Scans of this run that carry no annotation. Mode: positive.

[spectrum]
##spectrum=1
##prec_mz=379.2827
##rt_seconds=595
#Peak m/z	relative abundance
67.0554	430
81.0692	999
89.0608	474
91.0562	759
93.0698	642
95.0861	815
105.0708	402
107.0873	441
119.0872	781
121.1011	553
131.0867	737
133.1018	430
135.1185	514
147.0768	385
147.1173	586
175.1520	407
189.1285	480
269.2273	709

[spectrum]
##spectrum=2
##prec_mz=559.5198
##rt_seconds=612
#Peak m/z	relative abundance
81.0692	68
85.9982	29
90.9767	33
123.1172	606
124.1210	80
184.8910	29
320.2499	31
420.3830	146
421.3824	42
421.4142	30
422.4039	48
486.4292	701
487.4328	260
488.4444	119
489.4438	56
490.4533	35
559.5178	999

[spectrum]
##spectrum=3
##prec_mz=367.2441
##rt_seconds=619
#Peak m/z	relative abundance
60.0816	500
71.0854	736
80.9470	999
88.0760	500
91.0544	894
104.9473	539
109.1154	473
121.1009	513
129.9834	460
150.1006	473
166.9817	880
169.0064	486
186.9783	473
224.1267	500
257.1148	670
284.2936	473
320.0495	513
324.3336	749

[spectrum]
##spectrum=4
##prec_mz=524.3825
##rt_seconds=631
#Peak m/z	relative abundance
86.0979	300
129.9890	406
133.0857	999
177.1124	330
215.0914	541
217.1669	278
225.0400	330
240.1307	466
266.2049	278
327.1955	646
382.2773	278
483.3638	360
521.3560	781
521.3879	593
521.4843	330
522.3663	676
522.4965	518
522.5975	511

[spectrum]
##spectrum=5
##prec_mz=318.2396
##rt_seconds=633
#Peak m/z	relative abundance
70.0646	190
77.0384	221
88.0745	202
90.9823	341
93.0726	228
113.0961	209
123.1158	209
125.1341	247
135.1163	202
146.0793	221
164.9434	247
166.0042	215
171.1503	215
207.0592	215
224.8510	209
256.2646	455
303.1487	253
318.2388	999

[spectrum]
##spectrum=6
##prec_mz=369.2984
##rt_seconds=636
#Peak m/z	relative abundance
70.0685	17
81.0705	46
83.0863	22
86.0611	20
95.0854	38
97.0999	24
99.1193	18
109.0998	18
110.1052	18
121.1015	35
131.0013	18
146.9772	18
155.1453	20
175.1490	20
237.1351	20
313.2076	22
324.3274	38
369.2971	999

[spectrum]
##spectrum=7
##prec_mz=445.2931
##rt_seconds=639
#Peak m/z	relative abundance
71.0490	43
81.0714	37
90.9772	999
93.0681	44
119.0842	37
145.0886	56
166.9818	46
184.9493	52
240.1031	35
283.2680	36
302.2439	59
313.2098	41
328.2279	54
379.2813	218
380.2834	112
380.3182	43
443.3351	711
443.3749	42

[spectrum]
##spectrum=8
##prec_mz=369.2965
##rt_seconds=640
#Peak m/z	relative abundance
67.0547	70
73.0454	64
83.0872	54
97.1001	43
129.9881	60
141.0006	56
148.9773	42
149.0459	48
154.9918	67
172.9899	65
184.8877	53
186.9799	89
198.1847	45
199.0035	58
239.0558	54
367.1320	44
367.1653	45
369.2960	999

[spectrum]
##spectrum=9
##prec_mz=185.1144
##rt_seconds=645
#Peak m/z	relative abundance
74.0934	86
85.9419	80
98.9614	222
114.9563	999
115.9646	583
116.9513	254
116.9709	295
117.9601	129
117.9816	102
118.9670	143
126.9673	614
127.9741	283
128.9638	128
129.9713	95
130.1616	138
130.9553	81
143.9584	425
145.9557	125

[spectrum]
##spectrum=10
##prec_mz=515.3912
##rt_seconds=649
#Peak m/z	relative abundance
64.9765	17
82.9495	23
85.9969	19
129.9889	47
135.0006	20
168.9993	17
184.8870	20
233.0900	18
240.8981	16
242.8429	16
256.2627	24
273.0892	16
283.2655	21
395.2799	19
413.3963	17
512.5081	22
513.3470	22
515.3909	999

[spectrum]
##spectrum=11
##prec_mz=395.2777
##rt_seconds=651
#Peak m/z	relative abundance
81.0311	189
86.0969	194
90.9763	932
125.0950	372
135.0048	311
139.1123	261
184.0021	189
184.8939	305
191.0846	233
208.9977	178
210.1040	194
226.9483	194
285.2410	333
301.2958	183
336.2482	211
337.2610	178
393.2090	999
395.2761	289

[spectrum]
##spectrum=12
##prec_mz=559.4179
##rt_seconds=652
#Peak m/z	relative abundance
80.9479	60
90.9771	52
129.9887	60
132.9568	18
132.9888	19
167.0686	21
189.0863	22
226.9507	22
288.1576	18
307.2079	19
320.2524	19
395.2775	62
396.2826	28
421.2929	22
556.3568	30
557.3571	30
557.4280	24
559.4163	999

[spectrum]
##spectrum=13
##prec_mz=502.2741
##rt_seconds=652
#Peak m/z	relative abundance
85.9978	193
87.0034	78
90.9781	84
129.9874	999
130.0197	49
132.9890	60
170.9085	52
179.0665	53
191.1775	51
252.8666	52
265.9625	59
316.1913	75
318.2430	89
344.2591	53
362.2467	55
395.2708	129
396.2762	66
499.3691	74

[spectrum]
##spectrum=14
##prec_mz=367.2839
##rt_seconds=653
#Peak m/z	relative abundance
69.0688	507
71.0851	634
73.0461	523
84.0781	523
91.0551	840
117.0909	539
129.9870	999
140.9966	539
143.0841	555
167.1756	555
171.0878	523
209.1160	698
239.1111	666
252.1614	619
282.1006	539
299.1100	523
324.3280	555
365.1313	650

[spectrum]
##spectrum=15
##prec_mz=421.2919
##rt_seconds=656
#Peak m/z	relative abundance
80.9461	211
82.9442	211
90.9770	266
109.0951	239
121.0183	200
139.0754	189
146.9826	982
166.0593	200
220.1761	216
221.0540	316
225.0979	194
270.2352	222
312.2921	200
318.2377	228
321.1462	999
335.1469	200
349.1801	194
421.2927	439

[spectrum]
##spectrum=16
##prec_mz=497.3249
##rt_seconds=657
#Peak m/z	relative abundance
89.0595	177
90.9762	940
170.1105	153
203.0986	157
214.0664	177
217.0984	173
311.2457	260
327.2266	900
328.2362	153
341.2008	157
428.1483	303
494.3640	181
494.4766	244
494.5670	248
494.7834	153
495.3351	315
495.5899	197
497.3234	999

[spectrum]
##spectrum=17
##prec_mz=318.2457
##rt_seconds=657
#Peak m/z	relative abundance
90.9774	120
315.1755	200
315.2233	91
316.1862	126
316.2254	999

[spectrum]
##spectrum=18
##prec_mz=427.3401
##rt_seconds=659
#Peak m/z	relative abundance
80.9486	10
81.0694	16
85.1008	12
95.0867	12
110.1038	10
123.0401	13
165.1296	12
185.1131	21
189.0156	12
281.1337	12
301.1395	21
315.1158	15
367.1957	12
373.1770	13
392.3174	11
425.2128	12
425.2832	18
427.3389	999

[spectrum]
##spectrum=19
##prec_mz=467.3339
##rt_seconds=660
#Peak m/z	relative abundance
72.0869	51
124.0857	86
170.1161	77
184.8867	68
198.9664	95
268.1441	51
285.2446	108
311.1144	47
327.2276	49
337.2334	209
338.2407	72
353.2313	65
464.3419	266
464.4214	71
465.1660	284
465.2312	121
465.3539	999
467.3366	127

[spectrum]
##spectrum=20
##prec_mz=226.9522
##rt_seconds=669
#Peak m/z	relative abundance
69.0708	68
74.0601	49
79.0546	31
85.1019	31
88.0747	84
90.9777	999
95.0886	60
100.0772	32
102.0930	30
111.1283	34
114.9547	53
137.0988	33
158.9624	72
180.1387	30
184.8892	50
191.1785	38
225.1111	46
225.2029	32

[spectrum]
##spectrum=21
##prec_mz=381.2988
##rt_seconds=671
#Peak m/z	relative abundance
83.0605	914
86.0998	744
89.0671	680
123.0802	808
124.0983	723
143.9955	574
155.0318	617
159.0310	723
163.0711	659
166.0581	808
171.0633	914
185.0096	999
195.1380	638
198.0119	595
223.0951	638
255.0990	638
255.2394	638
379.3083	638

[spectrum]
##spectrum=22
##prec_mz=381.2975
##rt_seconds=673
#Peak m/z	relative abundance
69.0697	999
80.9477	515
90.9767	500
91.0588	651
105.0323	515
125.0713	530
128.1096	636
133.0617	484
141.0180	515
146.1190	818
150.1386	484
175.1347	484
185.0490	787
189.0032	500
205.0330	696
217.1266	560
259.1096	545
379.1968	500

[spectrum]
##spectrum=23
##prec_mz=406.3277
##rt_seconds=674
#Peak m/z	relative abundance
85.9987	162
110.0717	157
118.9794	152
129.9883	989
135.0050	450
148.0055	167
243.1278	162
274.9030	220
276.2373	173
289.1565	162
296.0260	188
305.1840	162
320.2157	178
321.1579	157
332.2126	183
353.8860	167
403.2332	178
406.3325	999

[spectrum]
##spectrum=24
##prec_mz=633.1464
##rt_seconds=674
#Peak m/z	relative abundance
90.9763	228
107.9668	210
129.9865	845
135.0052	197
158.9638	345
184.8816	222
199.0934	210
226.9501	432
244.0963	191
256.9091	210
265.9623	462
306.0035	210
323.1845	210
324.9014	247
485.3946	216
630.9592	290
631.4653	395
633.1476	999

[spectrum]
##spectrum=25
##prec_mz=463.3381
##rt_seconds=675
#Peak m/z	relative abundance
80.9476	11
85.9984	9
90.9759	40
129.9875	29
135.0042	23
158.9636	10
159.9697	7
162.9968	8
226.9529	9
239.0911	8
307.2249	8
337.2340	86
338.2379	22
351.2148	183
352.2184	26
353.2172	10
461.2974	30
463.3390	999

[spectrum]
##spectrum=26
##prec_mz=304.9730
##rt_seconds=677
#Peak m/z	relative abundance
80.9464	98
85.9956	61
90.9780	107
129.9877	999
132.9869	111
135.0040	74
151.0420	84
151.9712	59
212.2372	70
233.9063	65
236.9862	121
302.1655	87
302.2444	76
302.3048	561
303.1054	61
303.1404	249
303.1764	220
303.3075	143

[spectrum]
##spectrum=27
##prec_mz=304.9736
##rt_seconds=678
#Peak m/z	relative abundance
80.9477	117
85.9973	264
90.9763	75
124.0370	73
129.9880	689
132.9858	84
151.9698	161
168.0961	84
169.0841	86
219.0749	75
234.1012	88
247.1702	92
302.2013	187
302.2458	205
302.3057	999
303.1414	352
303.1868	84
303.3114	203

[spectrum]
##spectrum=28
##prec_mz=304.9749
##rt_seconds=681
#Peak m/z	relative abundance
80.0507	78
86.0000	108
90.9765	164
107.9682	92
129.9884	999
132.9857	73
135.0018	104
151.9715	60
169.9794	92
236.9877	138
237.9681	60
261.1429	68
302.2391	73
302.3064	561
303.1442	204
303.1787	168
303.2375	69
303.3063	220

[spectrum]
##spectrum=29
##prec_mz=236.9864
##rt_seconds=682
#Peak m/z	relative abundance
64.9775	68
82.9484	88
85.9980	999
90.9769	76
98.9193	83
105.0639	110
116.0782	85
122.0610	83
124.0762	68
129.9881	603
151.9657	100
174.1467	61
192.1360	68
200.1273	73
234.1147	105
234.1463	95
234.2223	105
235.2034	66

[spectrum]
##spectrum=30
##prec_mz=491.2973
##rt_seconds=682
#Peak m/z	relative abundance
80.9506	236
81.0694	280
85.9953	251
90.9760	999
129.9873	940
135.0037	605
216.9218	610
217.0809	290
226.9516	231
255.9338	320
265.9651	236
423.3094	674
424.3143	246
425.3141	221
447.3460	344
488.3624	335
489.2989	330
489.3394	394

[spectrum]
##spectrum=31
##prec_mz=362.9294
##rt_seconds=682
#Peak m/z	relative abundance
85.9986	76
90.9766	599
119.0835	129
129.9876	999
132.9884	80
158.9644	699
162.9982	84
191.0647	94
197.9734	194
226.9515	374
294.9454	96
307.1522	76
360.2438	349
360.3617	378
361.1479	349
361.2357	182
361.3138	221
361.3647	360

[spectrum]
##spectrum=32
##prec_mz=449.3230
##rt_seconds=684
#Peak m/z	relative abundance
69.0339	138
90.9788	166
97.1037	138
107.9677	191
123.1176	166
129.9889	207
145.1227	179
204.9546	146
222.0124	134
235.1469	142
279.1217	138
294.3166	142
302.2428	154
303.2523	158
339.2354	138
447.2129	154
447.2911	999
447.3465	215

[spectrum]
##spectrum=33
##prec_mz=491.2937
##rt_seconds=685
#Peak m/z	relative abundance
90.9774	524
129.9872	55
423.3081	999
424.3121	269
425.3112	32
488.3734	58
489.3332	75
489.3680	39

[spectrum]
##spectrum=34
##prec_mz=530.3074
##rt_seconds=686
#Peak m/z	relative abundance
85.9980	391
129.9885	999
130.9898	41
423.3083	168

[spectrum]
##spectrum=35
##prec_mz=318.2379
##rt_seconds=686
#Peak m/z	relative abundance
315.1172	7
315.1771	26
315.2159	10
316.1808	10
316.2241	72
318.2406	999

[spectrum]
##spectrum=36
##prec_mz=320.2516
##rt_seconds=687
#Peak m/z	relative abundance
318.2404	999
320.2556	329

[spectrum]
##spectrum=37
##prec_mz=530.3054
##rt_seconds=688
#Peak m/z	relative abundance
85.9975	350
90.9785	62
106.9506	33
129.9880	999
130.9903	70
151.9704	43
158.9635	97
164.1052	30
208.0932	37
224.9703	34
246.9251	31
259.1612	34
291.9765	31
295.1165	41
334.2321	38
423.3113	71
527.3892	55
528.3841	45

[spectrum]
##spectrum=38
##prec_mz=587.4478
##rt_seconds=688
#Peak m/z	relative abundance
90.9767	39
107.9718	15
129.9865	30
131.0324	16
158.9694	19
220.1451	14
319.1970	14
345.1981	16
382.2116	14
431.2872	15
435.2157	15
449.3230	147
450.3250	48
451.3346	16
499.1741	14
519.2674	24
519.3621	20
587.4479	999

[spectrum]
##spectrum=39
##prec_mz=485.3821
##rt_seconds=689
#Peak m/z	relative abundance
83.0094	25
85.9961	28
86.0950	28
89.0619	27
129.9906	25
141.0636	25
159.0389	26
199.0926	33
210.1110	37
224.1295	26
247.1333	26
254.0027	27
318.2383	40
352.1754	25
371.2321	35
421.2378	25
483.3669	146
485.3804	999

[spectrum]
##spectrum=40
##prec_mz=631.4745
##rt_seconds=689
#Peak m/z	relative abundance
105.0682	29
158.9656	38
183.0993	29
197.9725	28
225.0067	25
226.9524	40
237.0494	24
239.1997	26
318.2371	27
320.2539	45
523.3669	25
597.4009	25
628.3594	27
628.9100	27
629.4233	42
629.4686	33
629.7505	35
631.4753	999

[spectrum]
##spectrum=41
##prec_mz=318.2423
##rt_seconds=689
#Peak m/z	relative abundance
232.0930	7
250.1791	6
315.1769	19
316.1826	7
316.2245	64
318.2405	999

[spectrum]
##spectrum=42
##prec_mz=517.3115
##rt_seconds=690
#Peak m/z	relative abundance
90.9772	437
449.3231	999
450.3270	250
451.3345	36
515.3947	59

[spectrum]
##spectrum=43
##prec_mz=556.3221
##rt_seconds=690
#Peak m/z	relative abundance
62.9801	50
85.9977	575
89.0596	32
129.9883	999
130.0990	47
130.9877	53
133.0893	35
137.1321	34
165.0543	33
385.1735	34
410.2535	33
449.3226	332
449.3575	65
450.3307	78
554.3691	57

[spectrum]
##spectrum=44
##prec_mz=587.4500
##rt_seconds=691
#Peak m/z	relative abundance
90.9760	57
104.9921	20
129.9888	31
135.0030	38
158.9628	25
189.9420	19
261.1345	21
304.9745	36
318.2394	25
449.3224	104
450.3212	31
460.2981	21
473.2703	20
533.3793	21
584.3955	56
584.8782	28
585.4404	35
587.4500	999

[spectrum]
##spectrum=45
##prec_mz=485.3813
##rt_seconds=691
#Peak m/z	relative abundance
80.9499	49
82.9456	36
90.9777	74
129.9870	86
135.0042	78
170.0900	36
177.1119	42
195.0965	44
210.1132	49
216.9249	50
311.1734	36
321.1508	45
379.2391	41
415.2819	83
482.2636	61
482.3695	36
483.3628	77
485.3807	999

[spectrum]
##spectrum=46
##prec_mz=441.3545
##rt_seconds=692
#Peak m/z	relative abundance
64.9818	43
85.9979	82
127.1114	75
129.9870	490
135.0022	152
138.9537	40
140.9745	41
159.1171	38
233.0733	38
237.0469	44
267.1296	43
318.2401	41
326.2951	43
334.2393	58
438.4091	54
438.4617	44
439.3436	56
441.3549	999

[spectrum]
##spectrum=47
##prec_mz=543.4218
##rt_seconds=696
#Peak m/z	relative abundance
59.0601	15
129.9865	24
294.1710	16
312.0294	16
356.1737	15
365.2706	16
371.0227	16
405.1235	17
475.3407	57
476.0679	18
476.3400	24
540.3616	37
540.4165	20
540.4631	15
541.3268	19
541.3894	16
541.4453	16
543.4233	999

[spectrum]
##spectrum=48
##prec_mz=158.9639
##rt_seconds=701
#Peak m/z	relative abundance
84.9577	89
85.0681	100
90.9770	999
94.0630	158
114.0701	86
115.0515	134
116.9820	103
117.0679	106
118.0647	103
119.0720	155
122.1002	110
126.9713	151
128.0611	120
130.9536	100
133.9832	93
143.0763	158
156.0806	103
157.0834	110

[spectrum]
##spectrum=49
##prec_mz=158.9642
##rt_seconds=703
#Peak m/z	relative abundance
48.9155	38
58.0641	201
62.9814	186
64.9814	105
77.9436	100
90.9776	999
91.9805	143
98.9620	105
99.0594	81
114.9553	124
117.0915	139
118.9659	110
130.9523	105
133.9770	148
136.0885	201
146.0793	120
156.0772	134
156.1437	186

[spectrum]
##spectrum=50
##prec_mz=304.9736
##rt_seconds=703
#Peak m/z	relative abundance
85.9971	228
90.9767	110
129.9885	999
135.0032	64
147.9977	53
151.9691	145
212.2369	69
218.0735	64
236.9856	141
302.1452	53
302.2051	71
302.2464	89
302.2725	45
302.3058	532
303.1465	86
303.1827	94
303.2190	82
303.3089	119

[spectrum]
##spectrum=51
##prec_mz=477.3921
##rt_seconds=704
#Peak m/z	relative abundance
96.9209	133
107.9662	202
128.9524	104
129.9875	744
135.0030	617
151.9671	181
197.9724	173
203.0666	141
226.9484	197
232.1000	101
309.9919	125
339.1578	101
366.3291	114
474.2830	112
475.2965	112
475.3297	162
475.3705	175
477.3902	999

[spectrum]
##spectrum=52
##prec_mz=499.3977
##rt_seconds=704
#Peak m/z	relative abundance
85.9976	135
90.9775	424
129.9877	568
149.0184	57
158.9662	351
164.0600	50
197.9720	85
226.9507	250
232.0895	53
232.1469	50
236.9840	57
241.0022	48
265.9658	97
272.1204	53
496.3339	66
496.8405	50
497.8239	49
499.3953	999

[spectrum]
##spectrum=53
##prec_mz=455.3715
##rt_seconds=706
#Peak m/z	relative abundance
64.9777	44
80.9476	64
90.9762	45
129.9880	216
135.0038	44
140.0081	39
167.1522	45
184.8876	39
213.1480	76
217.0820	39
261.1076	39
318.2433	110
320.2549	43
323.1209	38
335.1995	38
453.3258	39
453.3648	50
455.3711	999

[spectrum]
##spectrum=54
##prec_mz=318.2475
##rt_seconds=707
#Peak m/z	relative abundance
80.9483	115
129.9881	296
315.1787	155
315.2117	145
316.2250	999

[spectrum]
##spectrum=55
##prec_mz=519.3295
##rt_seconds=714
#Peak m/z	relative abundance
129.9897	113
216.9224	144
226.9504	177
242.9814	144
265.9649	152
304.9735	217
305.0176	166
330.8512	110
343.9818	144
451.3399	242
452.1078	107
452.3388	127
516.3261	129
516.3611	141
517.3027	146
517.3690	999
517.4410	146
519.3265	189

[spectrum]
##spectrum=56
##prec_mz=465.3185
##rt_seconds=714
#Peak m/z	relative abundance
80.9476	119
85.9976	285
90.9766	999
95.0787	108
129.9872	632
135.0021	242
158.9641	303
193.0436	108
195.1230	108
216.1475	108
226.2162	149
226.9530	253
236.9855	163
288.1541	143
289.1581	114
420.2268	128
463.3239	122
463.4026	140

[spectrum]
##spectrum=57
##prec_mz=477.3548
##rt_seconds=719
#Peak m/z	relative abundance
83.0838	163
85.9974	166
129.9879	591
132.9863	143
135.0036	999
196.0932	190
205.0664	143
232.0918	266
236.9876	194
364.1794	151
371.1602	159
427.4302	135
474.3480	147
474.5286	135
475.2880	135
475.3186	210
475.3727	163
477.3572	611

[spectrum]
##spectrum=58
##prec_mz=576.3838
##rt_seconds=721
#Peak m/z	relative abundance
64.9769	32
102.1303	25
129.9877	56
144.0755	25
226.9514	97
236.9845	42
240.9874	26
265.9609	143
271.0015	32
372.9615	23
410.1759	24
488.2625	24
505.2852	23
511.1567	23
511.9653	23
512.1617	29
574.4386	29
576.3832	999

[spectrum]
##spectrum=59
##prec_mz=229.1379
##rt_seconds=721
#Peak m/z	relative abundance
90.9771	999
148.0872	37
158.9654	39
227.1262	51
229.1414	332

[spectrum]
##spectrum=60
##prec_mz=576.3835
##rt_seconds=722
#Peak m/z	relative abundance
101.0696	37
129.9872	107
144.0780	53
177.1105	45
197.9726	53
226.9503	62
234.9074	40
234.9907	39
236.9847	60
265.9626	121
266.9665	50
304.9741	133
405.2224	57
519.2846	42
524.3403	46
573.4206	66
574.4255	42
576.3814	999

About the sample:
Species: Penicillium camemberti
Acquired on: impact
Study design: Cheese-rind fungi were grown alone as monocultures on cheese curd agar and profiled by MS2 metabolomics. The design compares the metabolite profiles of different fungal species and strains, with a methanol blank run alongside.
Run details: treatment: monoculture (no partner); strain: SAM3; medium: cheese curd agar
Project: Fungi IKproject pooledbiologicalreplicates MS2
Keywords: fungi
Repository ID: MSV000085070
